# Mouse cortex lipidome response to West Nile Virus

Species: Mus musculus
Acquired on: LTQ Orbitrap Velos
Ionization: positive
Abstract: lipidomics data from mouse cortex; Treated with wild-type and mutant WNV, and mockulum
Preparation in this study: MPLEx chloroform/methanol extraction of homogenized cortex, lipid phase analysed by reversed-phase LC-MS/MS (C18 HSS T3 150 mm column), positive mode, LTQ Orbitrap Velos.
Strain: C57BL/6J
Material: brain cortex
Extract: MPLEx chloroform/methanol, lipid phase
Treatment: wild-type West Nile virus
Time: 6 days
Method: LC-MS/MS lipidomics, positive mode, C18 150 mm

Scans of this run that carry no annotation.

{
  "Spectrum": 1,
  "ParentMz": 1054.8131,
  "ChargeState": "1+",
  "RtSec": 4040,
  "peaks": [
  {"MZ": 526.3533, "int": 26.5},
  {"MZ": 544.4391, "int": 9.8},
  {"MZ": 694.4244, "int": 14.3},
  {"MZ": 731.5420, "int": 10.9},
  {"MZ": 750.7103, "int": 12.6},
  {"MZ": 768.7289, "int": 44.5},
  {"MZ": 786.6954, "int": 14.5},
  {"MZ": 868.8568, "int": 17.5},
  {"MZ": 870.1815, "int": 14.8},
  {"MZ": 871.9380, "int": 32.3},
  {"MZ": 907.0200, "int": 8.0},
  {"MZ": 955.8616, "int": 14.0},
  {"MZ": 971.7305, "int": 19.8},
  {"MZ": 983.1384, "int": 20.7},
  {"MZ": 992.1770, "int": 10.4},
  {"MZ": 994.8214, "int": 35.9},
  {"MZ": 995.9248, "int": 100.0},
  {"MZ": 996.7804, "int": 9.8},
  {"MZ": 1013.0828, "int": 8.7},
  {"MZ": 1018.4386, "int": 9.5},
  {"MZ": 1037.3232, "int": 27.3},
  {"MZ": 1038.0719, "int": 21.3}
]
}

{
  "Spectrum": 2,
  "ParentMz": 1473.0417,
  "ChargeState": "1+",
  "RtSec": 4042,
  "peaks": [
  {"MZ": 573.6273, "int": 31.4},
  {"MZ": 575.4891, "int": 43.8},
  {"MZ": 577.4463, "int": 42.1},
  {"MZ": 598.7307, "int": 24.8},
  {"MZ": 600.6984, "int": 34.5},
  {"MZ": 849.5697, "int": 69.1},
  {"MZ": 850.6189, "int": 48.2},
  {"MZ": 870.9685, "int": 35.6},
  {"MZ": 871.6202, "int": 40.1},
  {"MZ": 872.5320, "int": 100.0},
  {"MZ": 873.5099, "int": 94.3},
  {"MZ": 874.5197, "int": 68.5},
  {"MZ": 875.7800, "int": 28.9},
  {"MZ": 876.6149, "int": 59.8},
  {"MZ": 877.5963, "int": 45.4},
  {"MZ": 879.5032, "int": 36.9},
  {"MZ": 880.6960, "int": 24.8},
  {"MZ": 895.4242, "int": 43.8},
  {"MZ": 897.5485, "int": 64.1},
  {"MZ": 898.6135, "int": 79.4},
  {"MZ": 899.5756, "int": 30.5},
  {"MZ": 900.6970, "int": 32.4}
]
}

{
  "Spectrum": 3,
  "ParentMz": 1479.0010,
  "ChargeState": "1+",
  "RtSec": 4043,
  "peaks": [
  {"MZ": 577.6532, "int": 2.0},
  {"MZ": 578.6276, "int": 1.8},
  {"MZ": 601.6072, "int": 11.4},
  {"MZ": 602.5952, "int": 9.8},
  {"MZ": 603.6005, "int": 32.8},
  {"MZ": 604.6096, "int": 14.3},
  {"MZ": 605.6691, "int": 3.0},
  {"MZ": 627.6886, "int": 1.9},
  {"MZ": 851.6589, "int": 5.0},
  {"MZ": 852.5914, "int": 6.3},
  {"MZ": 853.6284, "int": 2.2},
  {"MZ": 858.6471, "int": 2.5},
  {"MZ": 859.6136, "int": 5.0},
  {"MZ": 874.7596, "int": 2.3},
  {"MZ": 875.5983, "int": 36.2},
  {"MZ": 876.6013, "int": 42.7},
  {"MZ": 877.5828, "int": 100.0},
  {"MZ": 878.5817, "int": 41.8},
  {"MZ": 879.5769, "int": 12.2},
  {"MZ": 901.6344, "int": 5.0},
  {"MZ": 902.5680, "int": 5.2},
  {"MZ": 903.6620, "int": 2.4}
]
}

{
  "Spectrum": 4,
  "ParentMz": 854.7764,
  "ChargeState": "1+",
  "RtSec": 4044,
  "peaks": [
  {"MZ": 586.6306, "int": 21.5},
  {"MZ": 599.2485, "int": 9.7},
  {"MZ": 674.6807, "int": 9.8},
  {"MZ": 713.8729, "int": 34.2},
  {"MZ": 756.8296, "int": 13.1},
  {"MZ": 795.3011, "int": 26.2},
  {"MZ": 797.0502, "int": 10.0},
  {"MZ": 810.9000, "int": 22.2},
  {"MZ": 811.5239, "int": 14.1},
  {"MZ": 822.1223, "int": 13.7},
  {"MZ": 835.8916, "int": 75.8},
  {"MZ": 836.8682, "int": 100.0},
  {"MZ": 837.7631, "int": 45.0}
]
}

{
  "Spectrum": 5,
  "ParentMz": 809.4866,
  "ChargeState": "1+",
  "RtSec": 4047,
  "peaks": [
  {"MZ": 249.2481, "int": 2.6},
  {"MZ": 319.3198, "int": 1.2},
  {"MZ": 333.3951, "int": 2.0},
  {"MZ": 339.9097, "int": 15.5},
  {"MZ": 417.5143, "int": 40.8},
  {"MZ": 434.1994, "int": 1.1},
  {"MZ": 435.4467, "int": 100.0},
  {"MZ": 436.1134, "int": 2.8},
  {"MZ": 452.4956, "int": 1.2},
  {"MZ": 629.7617, "int": 1.5},
  {"MZ": 750.7317, "int": 2.0},
  {"MZ": 790.9855, "int": 2.8},
  {"MZ": 792.3507, "int": 28.7}
]
}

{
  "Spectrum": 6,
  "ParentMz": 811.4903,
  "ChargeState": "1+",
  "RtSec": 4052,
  "peaks": [
  {"MZ": 184.1219, "int": 6.4},
  {"MZ": 278.2461, "int": 2.2},
  {"MZ": 293.1677, "int": 2.0},
  {"MZ": 333.3966, "int": 2.9},
  {"MZ": 340.0228, "int": 13.0},
  {"MZ": 341.0497, "int": 9.6},
  {"MZ": 341.9540, "int": 11.0},
  {"MZ": 417.4500, "int": 40.3},
  {"MZ": 418.4570, "int": 27.7},
  {"MZ": 419.5103, "int": 33.6},
  {"MZ": 435.4699, "int": 100.0},
  {"MZ": 436.4610, "int": 59.4},
  {"MZ": 437.4731, "int": 95.2},
  {"MZ": 454.5357, "int": 2.3},
  {"MZ": 630.8739, "int": 1.8},
  {"MZ": 631.7145, "int": 3.1},
  {"MZ": 713.4949, "int": 2.8},
  {"MZ": 751.6903, "int": 4.1},
  {"MZ": 752.6226, "int": 8.4},
  {"MZ": 792.7964, "int": 4.8},
  {"MZ": 793.8705, "int": 12.2},
  {"MZ": 794.4873, "int": 62.5}
]
}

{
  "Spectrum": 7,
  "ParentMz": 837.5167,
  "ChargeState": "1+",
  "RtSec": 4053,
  "peaks": [
  {"MZ": 186.1995, "int": 2.3},
  {"MZ": 267.1525, "int": 1.7},
  {"MZ": 283.1222, "int": 1.4},
  {"MZ": 342.2621, "int": 1.4},
  {"MZ": 353.3227, "int": 1.7},
  {"MZ": 355.2065, "int": 1.4},
  {"MZ": 413.3144, "int": 3.4},
  {"MZ": 465.3195, "int": 1.3},
  {"MZ": 494.7271, "int": 1.1},
  {"MZ": 496.5525, "int": 1.1},
  {"MZ": 499.4278, "int": 3.1},
  {"MZ": 510.5528, "int": 1.1},
  {"MZ": 614.8401, "int": 1.4},
  {"MZ": 651.6814, "int": 11.4},
  {"MZ": 652.5771, "int": 100.0},
  {"MZ": 711.7130, "int": 3.0},
  {"MZ": 739.7860, "int": 6.4},
  {"MZ": 777.9355, "int": 1.9},
  {"MZ": 778.6024, "int": 5.4},
  {"MZ": 819.8248, "int": 6.1},
  {"MZ": 820.4900, "int": 3.1}
]
}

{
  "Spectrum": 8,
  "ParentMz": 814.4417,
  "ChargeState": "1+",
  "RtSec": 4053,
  "peaks": [
  {"MZ": 149.9465, "int": 5.9},
  {"MZ": 164.0079, "int": 10.5},
  {"MZ": 184.0727, "int": 74.0},
  {"MZ": 204.8545, "int": 6.1},
  {"MZ": 209.1840, "int": 6.6},
  {"MZ": 210.9102, "int": 5.8},
  {"MZ": 279.0959, "int": 7.5},
  {"MZ": 281.9244, "int": 5.9},
  {"MZ": 305.6902, "int": 6.0},
  {"MZ": 421.8249, "int": 5.2},
  {"MZ": 430.0300, "int": 6.5},
  {"MZ": 651.5291, "int": 9.7},
  {"MZ": 673.5171, "int": 26.1},
  {"MZ": 814.4402, "int": 100.0}
]
}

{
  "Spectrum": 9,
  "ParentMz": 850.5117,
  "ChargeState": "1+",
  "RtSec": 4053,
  "peaks": [
  {"MZ": 156.8781, "int": 67.9},
  {"MZ": 184.0746, "int": 100.0},
  {"MZ": 799.0226, "int": 59.4}
]
}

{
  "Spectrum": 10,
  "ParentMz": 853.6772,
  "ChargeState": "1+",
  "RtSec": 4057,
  "peaks": [
  {"MZ": 401.2967, "int": 39.4},
  {"MZ": 587.2451, "int": 43.3},
  {"MZ": 632.4391, "int": 23.9},
  {"MZ": 651.7781, "int": 46.4},
  {"MZ": 659.1749, "int": 33.5},
  {"MZ": 661.6082, "int": 36.4},
  {"MZ": 683.2815, "int": 23.7},
  {"MZ": 686.4348, "int": 16.5},
  {"MZ": 712.5015, "int": 39.2},
  {"MZ": 718.5837, "int": 62.6},
  {"MZ": 754.0826, "int": 8.2},
  {"MZ": 755.2844, "int": 38.3},
  {"MZ": 773.5394, "int": 55.6},
  {"MZ": 781.8765, "int": 37.9},
  {"MZ": 810.5714, "int": 58.8},
  {"MZ": 812.0112, "int": 53.4},
  {"MZ": 833.0298, "int": 35.9},
  {"MZ": 834.6882, "int": 40.6},
  {"MZ": 835.8044, "int": 100.0}
]
}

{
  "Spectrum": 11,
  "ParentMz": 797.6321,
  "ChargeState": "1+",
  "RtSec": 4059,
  "peaks": [
  {"MZ": 197.0314, "int": 72.4},
  {"MZ": 198.0831, "int": 38.7},
  {"MZ": 199.0367, "int": 21.8},
  {"MZ": 292.1710, "int": 12.8},
  {"MZ": 341.3278, "int": 11.6},
  {"MZ": 471.4221, "int": 11.2},
  {"MZ": 529.7290, "int": 16.5},
  {"MZ": 566.3369, "int": 14.5},
  {"MZ": 599.6998, "int": 15.0},
  {"MZ": 601.7039, "int": 18.6},
  {"MZ": 612.7375, "int": 28.8},
  {"MZ": 613.6171, "int": 19.5},
  {"MZ": 617.7239, "int": 31.3},
  {"MZ": 635.7687, "int": 27.0},
  {"MZ": 653.6807, "int": 19.1},
  {"MZ": 686.7822, "int": 13.2},
  {"MZ": 701.4977, "int": 12.8},
  {"MZ": 727.6989, "int": 11.4},
  {"MZ": 741.7906, "int": 25.1},
  {"MZ": 765.6313, "int": 21.4},
  {"MZ": 766.7151, "int": 30.1},
  {"MZ": 779.6466, "int": 100.0}
]
}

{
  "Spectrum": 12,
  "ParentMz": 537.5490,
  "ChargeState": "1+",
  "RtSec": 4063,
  "peaks": [
  {"MZ": 149.0925, "int": 2.2},
  {"MZ": 150.1641, "int": 2.7},
  {"MZ": 164.1726, "int": 1.9},
  {"MZ": 192.1696, "int": 1.6},
  {"MZ": 214.2627, "int": 2.7},
  {"MZ": 227.2121, "int": 3.1},
  {"MZ": 257.3200, "int": 2.1},
  {"MZ": 282.2908, "int": 3.2},
  {"MZ": 314.2222, "int": 6.5},
  {"MZ": 317.2982, "int": 3.7},
  {"MZ": 363.3574, "int": 2.6},
  {"MZ": 379.3658, "int": 1.7},
  {"MZ": 409.6965, "int": 2.1},
  {"MZ": 425.1755, "int": 3.0},
  {"MZ": 447.5374, "int": 3.9},
  {"MZ": 462.7327, "int": 7.3},
  {"MZ": 481.3033, "int": 4.7},
  {"MZ": 482.4540, "int": 24.5},
  {"MZ": 483.5796, "int": 100.0},
  {"MZ": 484.6876, "int": 1.5},
  {"MZ": 514.3041, "int": 1.9},
  {"MZ": 519.5419, "int": 1.8}
]
}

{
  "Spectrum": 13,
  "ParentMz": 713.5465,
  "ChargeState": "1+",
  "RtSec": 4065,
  "peaks": [
  {"MZ": 197.0420, "int": 100.0},
  {"MZ": 201.2055, "int": 7.1},
  {"MZ": 365.4271, "int": 6.3},
  {"MZ": 447.5417, "int": 11.0},
  {"MZ": 461.2571, "int": 9.6},
  {"MZ": 491.1058, "int": 6.2},
  {"MZ": 495.4197, "int": 8.5},
  {"MZ": 503.5564, "int": 14.0},
  {"MZ": 517.6136, "int": 10.5},
  {"MZ": 523.4796, "int": 16.9},
  {"MZ": 529.6567, "int": 14.9},
  {"MZ": 589.5743, "int": 6.2},
  {"MZ": 603.5746, "int": 13.8},
  {"MZ": 629.5225, "int": 9.0},
  {"MZ": 630.6476, "int": 15.5},
  {"MZ": 631.6033, "int": 12.8},
  {"MZ": 643.2990, "int": 8.1},
  {"MZ": 657.6409, "int": 6.6},
  {"MZ": 681.6010, "int": 37.8},
  {"MZ": 694.7208, "int": 18.4},
  {"MZ": 695.7073, "int": 48.9},
  {"MZ": 696.7402, "int": 32.6}
]
}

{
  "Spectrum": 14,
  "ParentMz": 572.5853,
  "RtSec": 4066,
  "peaks": [
  {"MZ": 147.1326, "int": 18.0},
  {"MZ": 197.0170, "int": 31.5},
  {"MZ": 219.0968, "int": 50.4},
  {"MZ": 317.3091, "int": 28.4},
  {"MZ": 478.4743, "int": 26.5},
  {"MZ": 490.5245, "int": 40.8},
  {"MZ": 509.0393, "int": 13.2},
  {"MZ": 529.1122, "int": 20.8},
  {"MZ": 531.3720, "int": 36.5},
  {"MZ": 537.3718, "int": 26.3},
  {"MZ": 555.4014, "int": 100.0},
  {"MZ": 563.5784, "int": 25.5}
]
}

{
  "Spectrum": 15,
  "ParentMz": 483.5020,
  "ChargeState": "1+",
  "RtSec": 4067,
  "peaks": [
  {"MZ": 109.0826, "int": 4.2},
  {"MZ": 146.0270, "int": 2.6},
  {"MZ": 239.2641, "int": 5.0},
  {"MZ": 266.1790, "int": 5.5},
  {"MZ": 286.2802, "int": 4.4},
  {"MZ": 309.3017, "int": 8.9},
  {"MZ": 319.3932, "int": 3.7},
  {"MZ": 332.3392, "int": 3.4},
  {"MZ": 339.3416, "int": 9.1},
  {"MZ": 342.3548, "int": 8.4},
  {"MZ": 378.7254, "int": 5.6},
  {"MZ": 384.3807, "int": 13.9},
  {"MZ": 392.6822, "int": 16.5},
  {"MZ": 395.2144, "int": 7.7},
  {"MZ": 411.4166, "int": 100.0},
  {"MZ": 427.7008, "int": 5.0},
  {"MZ": 441.3744, "int": 11.0},
  {"MZ": 451.2166, "int": 3.6},
  {"MZ": 463.3718, "int": 8.8},
  {"MZ": 465.4170, "int": 37.0},
  {"MZ": 466.1989, "int": 2.5},
  {"MZ": 483.5065, "int": 70.2}
]
}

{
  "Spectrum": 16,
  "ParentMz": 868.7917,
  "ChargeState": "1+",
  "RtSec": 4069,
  "peaks": [
  {"MZ": 208.0257, "int": 33.8},
  {"MZ": 325.1388, "int": 26.3},
  {"MZ": 381.3412, "int": 16.4},
  {"MZ": 390.0975, "int": 26.4},
  {"MZ": 447.2689, "int": 49.3},
  {"MZ": 471.5197, "int": 14.4},
  {"MZ": 474.2646, "int": 71.9},
  {"MZ": 601.8397, "int": 12.3},
  {"MZ": 606.7139, "int": 48.3},
  {"MZ": 690.4166, "int": 20.5},
  {"MZ": 713.6517, "int": 18.4},
  {"MZ": 781.8329, "int": 36.7},
  {"MZ": 796.0562, "int": 39.0},
  {"MZ": 796.7319, "int": 36.2},
  {"MZ": 809.5908, "int": 23.3},
  {"MZ": 810.8810, "int": 53.1},
  {"MZ": 832.8660, "int": 67.5},
  {"MZ": 835.9410, "int": 45.3},
  {"MZ": 850.3286, "int": 76.9},
  {"MZ": 851.1276, "int": 100.0},
  {"MZ": 851.8969, "int": 18.2},
  {"MZ": 859.5084, "int": 50.8}
]
}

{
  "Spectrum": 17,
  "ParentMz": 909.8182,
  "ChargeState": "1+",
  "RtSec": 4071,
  "peaks": [
  {"MZ": 405.0639, "int": 2.3},
  {"MZ": 474.4903, "int": 3.0},
  {"MZ": 513.4384, "int": 2.0},
  {"MZ": 611.1780, "int": 2.8},
  {"MZ": 651.2426, "int": 3.0},
  {"MZ": 656.5752, "int": 4.0},
  {"MZ": 671.6782, "int": 2.2},
  {"MZ": 755.1141, "int": 2.4},
  {"MZ": 808.8706, "int": 2.3},
  {"MZ": 809.8771, "int": 2.5},
  {"MZ": 814.1248, "int": 3.2},
  {"MZ": 826.6411, "int": 2.0},
  {"MZ": 849.7473, "int": 2.1},
  {"MZ": 851.0118, "int": 2.0},
  {"MZ": 854.1451, "int": 5.0},
  {"MZ": 865.8947, "int": 3.1},
  {"MZ": 874.1362, "int": 1.9},
  {"MZ": 881.1414, "int": 8.7},
  {"MZ": 882.2159, "int": 2.4},
  {"MZ": 890.9148, "int": 7.9},
  {"MZ": 891.8538, "int": 32.9},
  {"MZ": 909.8159, "int": 100.0}
]
}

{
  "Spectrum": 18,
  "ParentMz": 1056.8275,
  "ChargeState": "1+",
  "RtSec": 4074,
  "peaks": [
  {"MZ": 279.3489, "int": 9.8},
  {"MZ": 423.1514, "int": 9.5},
  {"MZ": 470.4311, "int": 12.8},
  {"MZ": 472.3176, "int": 8.9},
  {"MZ": 496.4457, "int": 17.1},
  {"MZ": 504.2986, "int": 13.6},
  {"MZ": 526.3673, "int": 9.5},
  {"MZ": 647.3550, "int": 12.1},
  {"MZ": 700.2460, "int": 12.0},
  {"MZ": 705.7834, "int": 8.9},
  {"MZ": 728.6174, "int": 8.4},
  {"MZ": 774.5963, "int": 20.0},
  {"MZ": 776.2812, "int": 11.7},
  {"MZ": 792.7220, "int": 62.1},
  {"MZ": 800.5518, "int": 9.2},
  {"MZ": 809.0189, "int": 7.8},
  {"MZ": 820.9207, "int": 11.6},
  {"MZ": 873.9261, "int": 18.6},
  {"MZ": 994.2393, "int": 23.5},
  {"MZ": 997.9309, "int": 100.0},
  {"MZ": 1038.7709, "int": 48.1},
  {"MZ": 1039.5010, "int": 32.1}
]
}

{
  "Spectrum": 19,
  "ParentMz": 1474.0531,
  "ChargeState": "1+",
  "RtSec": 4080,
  "peaks": [
  {"MZ": 95.0854, "int": 6.3},
  {"MZ": 153.9394, "int": 5.7},
  {"MZ": 256.9581, "int": 14.4},
  {"MZ": 274.9687, "int": 100.0},
  {"MZ": 278.9442, "int": 9.4},
  {"MZ": 421.9274, "int": 6.1},
  {"MZ": 502.2554, "int": 5.8},
  {"MZ": 557.2103, "int": 5.6},
  {"MZ": 575.5051, "int": 11.6},
  {"MZ": 577.4993, "int": 7.4},
  {"MZ": 603.5362, "int": 8.0},
  {"MZ": 604.5385, "int": 10.3},
  {"MZ": 640.1655, "int": 6.7},
  {"MZ": 686.3251, "int": 6.3},
  {"MZ": 874.4542, "int": 5.8},
  {"MZ": 1122.0415, "int": 6.1},
  {"MZ": 1190.8218, "int": 5.8},
  {"MZ": 1202.0004, "int": 5.8},
  {"MZ": 1268.6904, "int": 9.9},
  {"MZ": 1288.6355, "int": 7.8},
  {"MZ": 1297.3392, "int": 21.5},
  {"MZ": 1403.2278, "int": 7.9}
]
}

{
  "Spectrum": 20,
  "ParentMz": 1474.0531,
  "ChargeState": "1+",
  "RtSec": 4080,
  "peaks": [
  {"MZ": 575.5962, "int": 30.1},
  {"MZ": 576.6499, "int": 26.3},
  {"MZ": 601.7047, "int": 27.2},
  {"MZ": 603.6201, "int": 16.7},
  {"MZ": 604.5524, "int": 21.4},
  {"MZ": 849.5494, "int": 65.2},
  {"MZ": 850.5378, "int": 52.9},
  {"MZ": 851.5763, "int": 39.1},
  {"MZ": 852.6294, "int": 21.8},
  {"MZ": 871.5505, "int": 73.9},
  {"MZ": 872.5597, "int": 78.2},
  {"MZ": 873.5697, "int": 56.2},
  {"MZ": 874.5776, "int": 31.1},
  {"MZ": 875.5591, "int": 26.3},
  {"MZ": 876.5630, "int": 29.1},
  {"MZ": 877.5739, "int": 39.5},
  {"MZ": 878.6066, "int": 42.3},
  {"MZ": 897.5294, "int": 49.5},
  {"MZ": 898.4771, "int": 32.3},
  {"MZ": 899.5784, "int": 100.0},
  {"MZ": 900.6416, "int": 75.8},
  {"MZ": 1456.7839, "int": 21.7}
]
}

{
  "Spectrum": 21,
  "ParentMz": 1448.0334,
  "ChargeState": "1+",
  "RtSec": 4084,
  "peaks": [
  {"MZ": 577.6545, "int": 22.4},
  {"MZ": 578.5775, "int": 19.7},
  {"MZ": 824.5675, "int": 23.1},
  {"MZ": 825.7183, "int": 17.6},
  {"MZ": 849.5720, "int": 44.6},
  {"MZ": 851.6713, "int": 35.3},
  {"MZ": 852.7203, "int": 42.1},
  {"MZ": 853.8572, "int": 21.5},
  {"MZ": 855.6603, "int": 27.1},
  {"MZ": 856.6129, "int": 18.3},
  {"MZ": 871.4720, "int": 100.0},
  {"MZ": 872.5278, "int": 49.0},
  {"MZ": 873.5802, "int": 36.0},
  {"MZ": 874.5656, "int": 35.9},
  {"MZ": 876.7196, "int": 27.4},
  {"MZ": 878.6174, "int": 23.1},
  {"MZ": 881.5143, "int": 16.4},
  {"MZ": 897.5050, "int": 26.7},
  {"MZ": 898.6079, "int": 25.4},
  {"MZ": 899.6200, "int": 30.2},
  {"MZ": 900.6387, "int": 35.2},
  {"MZ": 1387.9133, "int": 16.3}
]
}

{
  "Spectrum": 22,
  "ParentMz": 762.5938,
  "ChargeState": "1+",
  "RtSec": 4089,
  "peaks": [
  {"MZ": 184.0124, "int": 100.0},
  {"MZ": 185.0260, "int": 8.9},
  {"MZ": 186.0622, "int": 2.4},
  {"MZ": 378.4028, "int": 1.8},
  {"MZ": 480.5339, "int": 1.0},
  {"MZ": 505.4741, "int": 1.0},
  {"MZ": 577.5920, "int": 1.7},
  {"MZ": 621.5547, "int": 1.9},
  {"MZ": 632.7062, "int": 2.8},
  {"MZ": 633.8004, "int": 1.3},
  {"MZ": 719.4376, "int": 1.1},
  {"MZ": 743.9017, "int": 2.0},
  {"MZ": 744.8363, "int": 3.1},
  {"MZ": 745.5925, "int": 1.7}
]
}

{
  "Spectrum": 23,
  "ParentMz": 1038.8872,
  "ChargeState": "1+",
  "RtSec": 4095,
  "peaks": [
  {"MZ": 313.3257, "int": 21.9},
  {"MZ": 339.3372, "int": 26.3},
  {"MZ": 550.7959, "int": 9.3},
  {"MZ": 551.7988, "int": 7.4},
  {"MZ": 577.5563, "int": 51.0},
  {"MZ": 603.7111, "int": 8.7},
  {"MZ": 638.7371, "int": 18.0},
  {"MZ": 649.7778, "int": 7.8},
  {"MZ": 664.2469, "int": 8.0},
  {"MZ": 891.9459, "int": 8.2},
  {"MZ": 897.9041, "int": 25.4},
  {"MZ": 903.9220, "int": 21.0},
  {"MZ": 909.0521, "int": 7.6},
  {"MZ": 950.8223, "int": 10.0},
  {"MZ": 961.8082, "int": 11.3},
  {"MZ": 975.9537, "int": 47.2},
  {"MZ": 976.9911, "int": 9.1},
  {"MZ": 980.0015, "int": 11.5},
  {"MZ": 1003.8959, "int": 15.2},
  {"MZ": 1020.0890, "int": 10.7},
  {"MZ": 1020.9658, "int": 100.0},
  {"MZ": 1021.9720, "int": 19.8}
]
}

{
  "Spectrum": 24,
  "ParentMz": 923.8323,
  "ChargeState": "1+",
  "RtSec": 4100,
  "peaks": [
  {"MZ": 275.1977, "int": 31.0},
  {"MZ": 577.8918, "int": 20.4},
  {"MZ": 614.3203, "int": 21.7},
  {"MZ": 627.6373, "int": 41.8},
  {"MZ": 639.4766, "int": 33.9},
  {"MZ": 641.1606, "int": 20.3},
  {"MZ": 649.7405, "int": 83.3},
  {"MZ": 650.6045, "int": 97.6},
  {"MZ": 686.3230, "int": 24.4},
  {"MZ": 700.8855, "int": 37.1},
  {"MZ": 741.5481, "int": 27.4},
  {"MZ": 826.6675, "int": 32.5},
  {"MZ": 848.1415, "int": 41.7},
  {"MZ": 863.9850, "int": 30.2},
  {"MZ": 864.7300, "int": 20.3},
  {"MZ": 877.9084, "int": 22.6},
  {"MZ": 880.0275, "int": 25.6},
  {"MZ": 897.2256, "int": 24.6},
  {"MZ": 904.9967, "int": 100.0},
  {"MZ": 905.7847, "int": 93.6},
  {"MZ": 906.8412, "int": 59.0},
  {"MZ": 914.2650, "int": 33.8}
]
}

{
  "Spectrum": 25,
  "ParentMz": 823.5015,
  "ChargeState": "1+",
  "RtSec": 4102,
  "peaks": [
  {"MZ": 95.0857, "int": 68.4},
  {"MZ": 108.8667, "int": 30.8},
  {"MZ": 109.1014, "int": 76.7},
  {"MZ": 123.1174, "int": 56.5},
  {"MZ": 136.8670, "int": 38.1},
  {"MZ": 159.9393, "int": 40.1},
  {"MZ": 184.0729, "int": 100.0},
  {"MZ": 193.2432, "int": 34.0},
  {"MZ": 289.7957, "int": 38.4},
  {"MZ": 292.2030, "int": 38.9},
  {"MZ": 308.2580, "int": 45.8},
  {"MZ": 340.0074, "int": 66.3},
  {"MZ": 500.0293, "int": 32.7},
  {"MZ": 500.0698, "int": 34.0},
  {"MZ": 527.8452, "int": 40.7},
  {"MZ": 596.1082, "int": 38.5},
  {"MZ": 640.1713, "int": 35.7},
  {"MZ": 649.7349, "int": 39.5},
  {"MZ": 678.2696, "int": 37.8},
  {"MZ": 714.2195, "int": 40.0},
  {"MZ": 789.9770, "int": 40.0}
]
}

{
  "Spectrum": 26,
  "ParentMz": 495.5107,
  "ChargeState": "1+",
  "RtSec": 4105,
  "peaks": [
  {"MZ": 215.2599, "int": 28.9},
  {"MZ": 223.2167, "int": 20.1},
  {"MZ": 229.1895, "int": 32.8},
  {"MZ": 243.2325, "int": 33.6},
  {"MZ": 251.2541, "int": 20.4},
  {"MZ": 257.1966, "int": 44.5},
  {"MZ": 271.2519, "int": 59.8},
  {"MZ": 285.1925, "int": 55.7},
  {"MZ": 293.2284, "int": 20.9},
  {"MZ": 299.2653, "int": 61.3},
  {"MZ": 313.2948, "int": 88.6},
  {"MZ": 327.3142, "int": 90.5},
  {"MZ": 341.4230, "int": 67.2},
  {"MZ": 355.3552, "int": 61.5},
  {"MZ": 369.4330, "int": 79.9},
  {"MZ": 383.4251, "int": 84.9},
  {"MZ": 397.4492, "int": 65.2},
  {"MZ": 405.4980, "int": 23.7},
  {"MZ": 411.4814, "int": 48.0},
  {"MZ": 419.4159, "int": 23.8},
  {"MZ": 425.4811, "int": 41.9},
  {"MZ": 439.3276, "int": 100.0}
]
}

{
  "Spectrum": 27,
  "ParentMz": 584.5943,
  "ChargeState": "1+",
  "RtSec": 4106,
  "peaks": [
  {"MZ": 161.1985, "int": 11.6},
  {"MZ": 194.8090, "int": 11.1},
  {"MZ": 211.1556, "int": 9.6},
  {"MZ": 220.0877, "int": 100.0},
  {"MZ": 277.1129, "int": 12.4},
  {"MZ": 358.9796, "int": 11.0},
  {"MZ": 432.4512, "int": 29.7},
  {"MZ": 453.9839, "int": 10.7},
  {"MZ": 456.7898, "int": 12.0},
  {"MZ": 483.2014, "int": 14.0},
  {"MZ": 485.5621, "int": 10.9},
  {"MZ": 554.4485, "int": 15.9},
  {"MZ": 571.9904, "int": 12.1}
]
}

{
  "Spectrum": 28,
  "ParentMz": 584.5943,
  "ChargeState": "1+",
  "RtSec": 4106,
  "peaks": [
  {"MZ": 174.9285, "int": 14.7},
  {"MZ": 199.1190, "int": 13.8},
  {"MZ": 220.0907, "int": 18.5},
  {"MZ": 264.1500, "int": 25.4},
  {"MZ": 286.8515, "int": 11.7},
  {"MZ": 294.2889, "int": 10.8},
  {"MZ": 384.3112, "int": 11.8},
  {"MZ": 417.6743, "int": 20.8},
  {"MZ": 432.6626, "int": 21.4},
  {"MZ": 449.1243, "int": 10.4},
  {"MZ": 468.3307, "int": 11.5},
  {"MZ": 476.3759, "int": 13.8},
  {"MZ": 486.5852, "int": 12.2},
  {"MZ": 500.5265, "int": 21.2},
  {"MZ": 512.5364, "int": 12.7},
  {"MZ": 524.5690, "int": 18.5},
  {"MZ": 526.5430, "int": 12.3},
  {"MZ": 536.4991, "int": 11.3},
  {"MZ": 539.5563, "int": 11.0},
  {"MZ": 556.4274, "int": 10.9},
  {"MZ": 566.4048, "int": 74.5},
  {"MZ": 567.4912, "int": 100.0}
]
}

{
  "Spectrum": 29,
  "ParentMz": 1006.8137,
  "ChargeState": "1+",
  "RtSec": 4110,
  "peaks": [
  {"MZ": 451.6582, "int": 35.7},
  {"MZ": 478.3120, "int": 40.4},
  {"MZ": 606.6942, "int": 36.0},
  {"MZ": 634.8683, "int": 28.6},
  {"MZ": 677.4932, "int": 25.8},
  {"MZ": 711.7340, "int": 24.4},
  {"MZ": 727.6527, "int": 28.4},
  {"MZ": 749.6595, "int": 36.0},
  {"MZ": 755.3148, "int": 25.9},
  {"MZ": 768.7021, "int": 74.1},
  {"MZ": 769.3911, "int": 31.1},
  {"MZ": 783.0769, "int": 24.5},
  {"MZ": 817.9893, "int": 32.0},
  {"MZ": 849.1798, "int": 25.6},
  {"MZ": 874.9293, "int": 39.8},
  {"MZ": 890.7733, "int": 33.6},
  {"MZ": 936.4958, "int": 29.3},
  {"MZ": 945.8020, "int": 43.8},
  {"MZ": 959.9136, "int": 30.2},
  {"MZ": 987.7975, "int": 93.0},
  {"MZ": 988.9208, "int": 100.0},
  {"MZ": 990.0510, "int": 33.9}
]
}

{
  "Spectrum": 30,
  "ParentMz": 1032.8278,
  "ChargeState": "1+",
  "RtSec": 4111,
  "peaks": [
  {"MZ": 478.4021, "int": 20.1},
  {"MZ": 496.5251, "int": 16.6},
  {"MZ": 504.3697, "int": 22.4},
  {"MZ": 651.5527, "int": 14.8},
  {"MZ": 652.6922, "int": 25.7},
  {"MZ": 704.4415, "int": 15.5},
  {"MZ": 748.6801, "int": 31.4},
  {"MZ": 750.6654, "int": 21.9},
  {"MZ": 767.6469, "int": 31.7},
  {"MZ": 768.6837, "int": 41.5},
  {"MZ": 776.7723, "int": 32.7},
  {"MZ": 787.6364, "int": 20.5},
  {"MZ": 793.6134, "int": 22.6},
  {"MZ": 804.7638, "int": 15.1},
  {"MZ": 859.8264, "int": 15.8},
  {"MZ": 912.3879, "int": 14.6},
  {"MZ": 972.0372, "int": 50.2},
  {"MZ": 972.8713, "int": 100.0},
  {"MZ": 973.7628, "int": 37.5},
  {"MZ": 999.9816, "int": 16.1},
  {"MZ": 1013.8708, "int": 34.0},
  {"MZ": 1014.8915, "int": 42.4}
]
}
